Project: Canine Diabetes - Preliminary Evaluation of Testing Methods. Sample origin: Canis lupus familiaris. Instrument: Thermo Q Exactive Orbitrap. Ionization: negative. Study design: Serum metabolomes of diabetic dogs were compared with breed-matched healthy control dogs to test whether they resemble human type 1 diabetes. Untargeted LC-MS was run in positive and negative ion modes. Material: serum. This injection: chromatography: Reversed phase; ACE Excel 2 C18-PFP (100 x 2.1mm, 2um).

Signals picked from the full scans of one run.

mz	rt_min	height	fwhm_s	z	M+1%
397.0935	8.60	5.0e4	4	-	-
320.1171	8.60	5.0e4	4	-	-
180.9732	8.62	4.0e5	103	-	-
512.2684	8.62	1.1e5	3	-	-
247.0824	8.62	8.8e4	3	-	-
469.1716	8.62	6.7e4	4	-	-
136.0404	8.62	4.0e4	4	-	-
347.1347	8.62	3.9e4	4	-	-
94.9248	8.62	3.6e4	14	-	-
176.9605	8.63	6.4e4	221	-	-
107.0495	8.65	1.2e5	4	-	-
244.9657	8.65	6.7e4	4	-	-
322.9818	8.65	6.3e4	4	-	-
271.9846	8.65	6.3e4	4	-	-
254.9945	8.66	2.8e5	4	1	8
248.0961	8.66	2.2e5	4	1	11
260.0538	8.66	9.3e4	4	-	-
316.9649	8.66	7.6e4	4	-	-
401.1812	8.66	3.8e4	6	-	-
271.0645	8.67	4.8e4	4	-	-
425.2177	8.67	3.8e4	4	-	-
332.1173	8.67	3.4e4	4	-	-
246.9915	8.67	3.4e4	4	-	-
346.0965	8.69	9.3e4	4	-	-
230.0130	8.69	8.2e4	4	-	-
294.0053	8.69	4.8e4	5	-	-
239.9972	8.71	1.0e5	4	-	-
193.0350	8.71	6.9e4	4	-	-
197.9632	8.71	6.4e4	27	-	-
199.0976	8.71	5.7e4	6	-	-
429.2108	8.71	3.9e4	4	-	-
428.0920	8.72	2.8e5	3	-	-
217.1081	8.72	2.1e5	4	-	-
190.0513	8.72	1.6e5	3	1	15
172.0404	8.72	8.7e4	3	-	-
185.0819	8.72	6.3e4	3	-	-
231.0327	8.72	6.3e4	5	-	-
152.0467	8.72	3.8e4	10	-	-
147.0453	8.73	1.9e5	3	-	-
389.0673	8.73	1.6e5	3	-	-
295.0135	8.73	1.5e5	3	-	-
157.0871	8.73	1.4e5	4	-	-
223.0139	8.73	9.7e4	3	-	-
301.0302	8.73	6.1e4	3	-	-
261.1337	8.73	6.0e4	3	-	-
119.0502	8.73	5.0e4	3	-	-
168.8357	8.73	4.7e4	4	-	-
239.0910	8.73	4.5e4	4	-	-
223.1007	8.73	4.5e4	4	-	-
183.0672	8.73	4.0e4	5	-	-
79.9565	8.75	4.8e5	4	-	-
258.9811	8.75	4.1e5	5	1	10
403.0525	8.75	3.7e5	3	1	19
336.9974	8.75	3.5e5	5	1	10
164.8362	8.75	3.2e5	4	-	-
182.9885	8.75	2.8e5	22	-	-
286.0004	8.75	1.7e5	5	-	-
398.9677	8.75	1.4e5	4	1	10
346.9527	8.75	1.1e5	4	-	-
127.0764	8.75	8.5e4	6	-	-
387.2022	8.75	8.2e4	4	-	-
487.0059	8.75	8.2e4	3	-	-
95.9515	8.75	6.8e4	4	-	-
158.8467	8.75	6.8e4	3	-	-
320.9516	8.75	6.6e4	4	-	-
254.0127	8.75	6.4e4	4	-	-
79.9537	8.75	6.2e4	3	-	-
239.0543	8.75	5.6e4	6	-	-
170.8333	8.75	5.4e4	5	-	-
481.2657	8.75	4.2e4	7	-	-
466.9553	8.75	4.0e4	4	-	-
166.8335	8.75	3.9e4	4	-	-
315.0033	8.75	3.8e4	4	-	-
98.9553	8.75	3.8e4	3	-	-
320.9816	8.75	3.7e4	3	-	-
172.8304	8.75	3.7e4	5	-	-
312.9998	8.75	3.6e4	4	-	-
330.1013	8.76	1.2e5	3	-	-
186.1134	8.76	8.1e4	3	-	-
228.9938	8.76	6.6e4	26	-	-
228.9812	8.76	6.5e4	5	-	-
148.9733	8.76	4.0e4	79	-	-
404.9850	8.76	3.7e4	4	-	-
312.0187	8.76	3.5e4	3	-	-
145.0870	8.77	4.3e5	4	1	7
274.0696	8.77	2.0e5	3	-	-
185.0721	8.77	1.2e5	3	-	-
346.0962	8.77	6.6e4	3	-	-
213.0753	8.77	3.5e4	6	-	-
257.9902	8.79	1.0e5	5	-	-
308.1170	8.79	5.3e4	3	-	-
347.0317	8.79	3.8e4	4	-	-
251.0590	8.79	3.7e4	4	-	-
159.1026	8.80	2.3e5	3	-	-
151.0396	8.80	1.9e5	4	-	-
332.1177	8.80	5.5e4	4	-	-
298.9841	8.80	5.4e4	3	-	-
291.0904	8.80	3.9e4	4	-	-
247.0280	8.82	7.6e4	5	-	-
241.1082	8.82	4.7e4	3	-	-
305.1610	8.82	4.7e4	3	-	-
394.0966	8.82	4.5e4	3	-	-
347.1348	8.82	4.4e4	5	-	-
322.1327	8.82	3.8e4	5	-	-
256.9762	8.83	1.2e5	5	-	-
204.0667	8.83	6.3e4	5	-	-
178.9490	8.84	1.0e5	139	-	-
192.0666	8.84	3.9e4	3	-	-
200.1292	8.86	2.5e5	3	-	-
207.0121	8.86	2.1e5	4	1	12
201.1133	8.86	8.5e4	4	-	-
217.0179	8.86	8.4e4	5	-	-
225.0769	8.86	7.2e4	3	-	-
261.0073	8.86	3.9e4	3	-	-
364.0864	8.86	3.4e4	3	-	-
299.0649	8.87	4.5e5	3	-	-
203.0020	8.87	3.0e5	4	1	9
135.0453	8.87	1.9e5	3	-	-
159.1026	8.87	1.1e5	3	-	-
267.0542	8.87	1.0e5	3	-	-
361.0354	8.87	9.7e4	3	-	-
289.0361	8.87	9.5e4	3	-	-
325.0241	8.87	8.5e4	3	-	-
93.0075	8.87	7.7e4	482	-	-
188.0353	8.87	6.8e4	4	1	15
269.1027	8.87	4.8e4	3	-	-
259.1185	8.87	4.7e4	3	-	-
374.1279	8.87	3.7e4	3	-	-
201.0768	8.87	3.3e4	3	-	-
116.0504	8.87	3.3e4	4	-	-
175.0974	8.89	3.8e5	4	1	7
261.1342	8.89	2.7e5	3	-	-
280.9930	8.89	2.0e5	3	-	-
282.9909	8.89	1.8e5	3	-	-
275.1034	8.89	5.3e4	3	-	-
138.0560	8.89	4.4e4	3	-	-
309.1342	8.89	4.1e4	3	-	-
189.1131	8.89	3.7e4	3	-	-
92.9745	8.89	3.6e4	39	-	-
243.0854	8.89	3.4e4	4	-	-
236.0928	8.90	3.3e5	3	-	-
162.0196	8.90	1.0e5	3	1	10
189.0591	8.90	8.7e4	5	-	-
289.1656	8.92	9.5e4	4	-	-
332.1174	8.92	8.3e4	5	-	-
337.0386	8.92	6.8e4	4	-	-
317.1611	8.92	4.6e4	4	-	-
514.2842	8.93	3.0e5	4	1	31
159.0664	8.93	2.7e5	4	-	-
115.0764	8.93	2.6e5	4	-	-
119.0502	8.93	6.1e4	4	-	-
245.0487	8.93	6.0e4	5	-	-
176.9521	8.93	3.6e4	104	-	-
291.0908	8.95	4.1e5	6	1	14
211.0612	8.95	1.7e5	4	-	-
233.0430	8.95	1.6e5	4	-	-
255.9244	8.95	1.0e5	5	-	-
257.9213	8.95	7.0e4	5	-	-
194.0458	8.95	5.9e4	4	-	-
129.9758	8.96	1.1e5	30	-	-
119.9471	8.96	1.0e5	28	-	-
245.1393	8.96	6.3e4	5	-	-
146.9661	8.96	5.7e4	28	-	-
259.0280	8.98	1.4e5	4	1	13
530.2794	8.98	1.3e5	4	1	27
310.9309	8.98	1.1e5	72	-	-
171.1028	8.98	7.1e4	3	-	-
185.0818	8.98	6.7e4	5	-	-
189.1133	8.98	6.1e4	3	-	-
151.0402	8.98	5.0e4	7	-	-
259.1187	8.98	3.7e4	4	-	-
215.0328	8.99	4.6e5	4	-	-
179.0562	8.99	3.2e5	4	-	-
104.9537	8.99	2.4e5	35	-	-
225.0616	8.99	2.0e5	4	-	-
166.9244	8.99	1.8e5	103	-	-
217.0297	8.99	1.4e5	4	-	-
232.9147	8.99	1.1e5	51	-	-
229.0175	8.99	1.1e5	5	1	10
170.9443	8.99	9.9e4	25	-	-
231.1237	8.99	8.4e4	4	-	-
238.9316	8.99	7.2e4	20	-	-
154.8987	8.99	6.2e4	27	-	-
316.9477	8.99	5.3e4	35	-	-
156.8954	8.99	4.6e4	26	-	-
94.9248	8.99	4.5e4	27	-	-
143.0354	8.99	4.5e4	4	-	-
119.0353	8.99	4.5e4	4	-	-
378.9183	8.99	4.4e4	26	-	-
300.9020	8.99	4.4e4	26	-	-
306.9193	8.99	3.7e4	23	-	-
228.9026	8.99	3.5e4	4	-	-
234.9115	8.99	3.5e4	70	-	-
429.2107	9.01	6.5e4	6	-	-
377.1814	9.01	5.3e4	3	-	-
492.1454	9.02	5.6e4	4	-	-
246.9917	9.02	3.6e4	5	-	-
155.0715	9.02	3.4e4	6	-	-
181.0543	9.04	6.3e4	4	1	10
399.1295	9.04	4.6e4	6	-	-
306.0296	9.05	1.3e5	3	-	-
234.0303	9.05	1.3e5	3	-	-
312.0466	9.05	7.2e4	4	-	-
92.9276	9.05	6.5e4	33	-	-
197.9632	9.05	6.5e4	29	-	-
308.1170	9.05	6.5e4	3	-	-
261.0497	9.05	5.4e4	3	-	-
413.1743	9.05	4.0e4	4	-	-
374.0167	9.05	4.0e4	3	-	-
423.2023	9.05	3.4e4	4	-	-
236.0273	9.05	3.3e4	3	-	-
92.0067	9.07	1.8e5	113	-	-
345.1554	9.07	1.4e5	3	1	17
199.0975	9.07	1.1e5	4	1	11
157.0871	9.07	8.6e4	4	-	-
149.0244	9.07	6.2e4	18	-	-
230.9560	9.07	5.6e4	25	-	-
385.1504	9.08	2.3e5	3	-	-
453.1767	9.08	1.3e5	4	1	22
413.2544	9.08	5.1e4	4	-	-
210.0771	9.08	4.8e4	4	-	-
292.0800	9.08	4.4e4	4	-	-
391.1974	9.08	3.5e4	4	-	-
145.0871	9.09	4.1e5	5	1	7
248.9616	9.09	3.5e5	6	1	8
213.0746	9.09	4.2e4	5	-	-
246.0074	9.09	4.0e4	4	-	-
196.9915	9.11	8.8e4	5	-	-
377.1816	9.11	4.6e4	4	-	-
253.0176	9.13	1.4e5	5	1	10
186.1135	9.13	1.0e5	4	-	-
166.0511	9.13	3.7e4	3	-	-
235.9692	9.14	2.0e5	6	1	10
249.0801	9.14	1.0e5	4	1	12
193.0352	9.14	9.6e4	3	-	-
174.0560	9.14	9.1e4	3	-	-
234.0963	9.14	7.7e4	3	-	-
181.0541	9.15	2.1e5	4	1	10
334.1330	9.15	1.2e5	7	-	-
188.0353	9.15	6.1e4	3	-	-
336.1485	9.15	3.4e4	4	-	-
333.1555	9.17	3.2e5	3	-	-
331.0857	9.17	1.2e5	4	1	16
203.1289	9.17	1.0e5	3	-	-
541.2652	9.17	8.6e4	3	-	-
232.0225	9.17	8.3e4	3	-	-
120.0455	9.17	4.5e4	3	-	-
249.0125	9.17	3.9e4	3	-	-
344.1168	9.17	3.7e4	6	-	-
234.9740	9.18	1.3e5	7	-	-
319.1295	9.18	1.1e5	3	-	-
241.1082	9.18	8.5e4	4	-	-
165.0192	9.18	5.6e4	39	-	-
193.0502	9.18	5.3e4	3	-	-
455.1535	9.18	5.0e4	3	-	-
200.1292	9.20	2.8e5	3	-	-
291.0906	9.20	2.4e5	5	1	14
313.0810	9.20	2.0e5	3	-	-
96.9595	9.20	1.7e5	6	-	-
369.9913	9.20	1.5e5	4	1	15
262.0148	9.20	6.6e4	3	-	-
231.1239	9.20	4.2e4	7	-	-
658.3264	9.20	4.1e4	3	-	-
241.0183	9.21	3.5e5	4	-	-
243.1236	9.21	2.3e5	3	1	15
297.9921	9.21	1.8e5	4	1	12
376.0084	9.21	9.3e4	4	1	15
530.2792	9.21	9.3e4	4	1	33
159.1026	9.21	7.8e4	9	-	-
503.0566	9.21	7.7e4	3	-	-
325.0114	9.21	5.9e4	4	-	-
343.1393	9.21	5.0e4	8	-	-
259.0280	9.21	4.4e4	4	-	-
437.9788	9.21	4.1e4	4	-	-
271.0500	9.22	1.5e5	3	-	-
347.1243	9.22	8.7e4	3	-	-
277.0670	9.22	8.3e4	3	-	-
220.0614	9.22	6.0e4	3	-	-
339.0372	9.22	5.2e4	3	-	-
385.1504	9.22	3.7e4	7	-	-
334.0245	9.24	2.1e5	3	-	-
262.0255	9.24	2.0e5	3	-	-
515.2876	9.24	1.9e5	10	1	28
340.0413	9.24	1.2e5	3	-	-
402.0118	9.24	5.7e4	3	-	-
264.0218	9.24	5.6e4	3	-	-
323.9958	9.24	4.2e4	3	-	-
291.0545	9.25	1.5e5	4	-	-
186.1134	9.25	1.1e5	4	-	-
273.1708	9.25	9.1e4	5	1	15
135.0448	9.27	8.4e4	7	-	-
370.1691	9.27	7.1e4	4	1	26
357.0550	9.27	5.2e4	5	-	-
144.0667	9.27	5.1e4	8	-	-
541.2650	9.28	1.3e5	4	-	-
213.0745	9.28	9.0e4	5	-	-
143.0714	9.28	4.6e4	18	-	-
300.9820	9.28	4.1e4	4	-	-
126.9951	9.30	9.8e4	5	-	-
220.0977	9.30	5.9e4	3	-	-
363.2025	9.30	5.2e4	6	-	-
179.0348	9.30	4.4e4	4	-	-
155.0715	9.30	4.2e4	4	-	-
163.0402	9.30	3.8e4	4	-	-
357.1013	9.31	3.9e5	4	1	17
158.9786	9.31	1.9e5	105	-	-
177.0591	9.31	1.0e5	3	-	-
274.9396	9.31	8.7e4	4	-	-
210.9452	9.31	8.6e4	5	-	-
660.3423	9.31	7.9e4	3	1	36
259.1186	9.31	6.6e4	4	-	-
231.0330	9.31	6.3e4	5	-	-
128.9922	9.31	3.5e4	4	-	-
193.0538	9.31	3.4e4	6	-	-
530.2791	9.33	3.8e5	3	1	32
248.9896	9.33	3.5e5	5	1	9
79.9561	9.33	1.0e5	5	-	-
199.0968	9.33	8.9e4	9	-	-
225.0766	9.33	8.8e4	2	-	-
347.0204	9.33	7.5e4	4	-	-
336.1484	9.34	4.9e4	3	-	-
286.0729	9.35	3.4e5	3	-	-
89.0425	9.35	1.5e5	3	-	-
243.1240	9.35	9.8e4	4	-	-
273.1704	9.35	8.4e4	3	-	-
197.0822	9.35	6.4e4	4	-	-
528.2639	9.35	4.5e4	5	-	-
297.0047	9.37	2.1e5	5	1	11
391.1971	9.37	8.8e4	3	-	-
79.9565	9.38	3.4e5	5	-	-
256.9657	9.38	3.3e5	6	1	11
451.0142	9.38	1.7e5	4	1	25
396.9520	9.38	1.4e5	6	-	-
278.9633	9.38	1.2e5	5	-	-
217.0172	9.38	1.2e5	10	-	-
164.8359	9.38	1.1e5	5	-	-
318.9361	9.38	8.9e4	5	-	-
399.0212	9.38	8.7e4	4	-	-
344.9376	9.38	8.5e4	6	-	-
149.0600	9.38	6.8e4	5	-	-
199.3001	9.38	6.8e4	8	-	-
482.9737	9.38	6.6e4	4	-	-
358.9757	9.38	6.5e4	5	-	-
444.0803	9.38	6.3e4	4	-	-
198.7093	9.38	5.3e4	6	-	-
402.9691	9.38	5.1e4	4	-	-
79.9531	9.38	4.9e4	3	-	-
464.9395	9.38	4.2e4	5	-	-
312.9876	9.38	4.0e4	5	-	-
415.1435	9.38	3.8e4	4	-	-
488.9906	9.38	3.7e4	4	-	-
411.0731	9.38	3.6e4	5	-	-
196.0076	9.39	4.5e5	6	1	9
334.9818	9.39	3.5e5	6	1	14
283.9851	9.39	1.2e5	8	1	9
263.1290	9.39	1.1e5	3	-	-
200.0926	9.39	8.0e4	5	-	-
332.1167	9.39	5.9e4	3	-	-
364.9921	9.39	3.7e4	6	-	-
179.0715	9.40	2.8e5	3	-	-
582.2718	9.40	1.6e5	3	1	28
714.2988	9.40	7.0e4	3	-	-
215.0394	9.40	4.6e4	5	-	-
265.1194	9.40	4.5e4	2	-	-
358.1326	9.40	4.1e4	2	-	-
644.2412	9.40	4.0e4	3	-	-
185.1180	9.40	3.8e4	4	-	-
510.2528	9.41	1.3e5	4	1	32
236.0966	9.41	6.8e4	5	-	-
343.0855	9.44	9.1e4	5	1	15
200.9868	9.44	7.9e4	11	-	-
409.2231	9.44	7.0e4	3	-	-
173.0818	9.44	5.0e4	4	-	-
214.1448	9.46	4.4e5	3	-	-
333.0074	9.46	1.2e5	4	1	17
500.2687	9.46	5.6e4	3	-	-
231.0329	9.46	4.1e4	6	-	-
292.1223	9.46	3.7e4	4	-	-
343.2124	9.47	2.3e5	6	1	22
228.9940	9.47	1.2e5	4	-	-
169.0870	9.47	6.6e4	6	-	-
291.0180	9.47	6.0e4	5	-	-
496.2741	9.47	5.4e4	4	-	-
273.1708	9.47	5.3e4	4	-	-
227.0925	9.49	1.9e5	4	1	12
391.1975	9.49	1.2e5	4	1	17
191.0748	9.49	9.8e4	6	-	-
411.2388	9.50	3.4e5	3	-	-
417.1586	9.50	1.5e5	4	1	22
230.0855	9.50	1.4e5	4	1	11
261.1130	9.50	5.5e4	4	-	-
257.1031	9.50	4.0e4	4	-	-
271.1551	9.50	3.9e4	4	-	-
385.1619	9.52	4.0e5	3	1	19
269.0103	9.52	6.1e4	5	-	-
744.3248	9.53	1.4e5	3	1	38
266.9234	9.53	1.1e5	5	-	-
195.0698	9.53	6.4e4	5	-	-
264.9239	9.53	5.5e4	5	-	-
167.0713	9.53	4.8e4	3	-	-
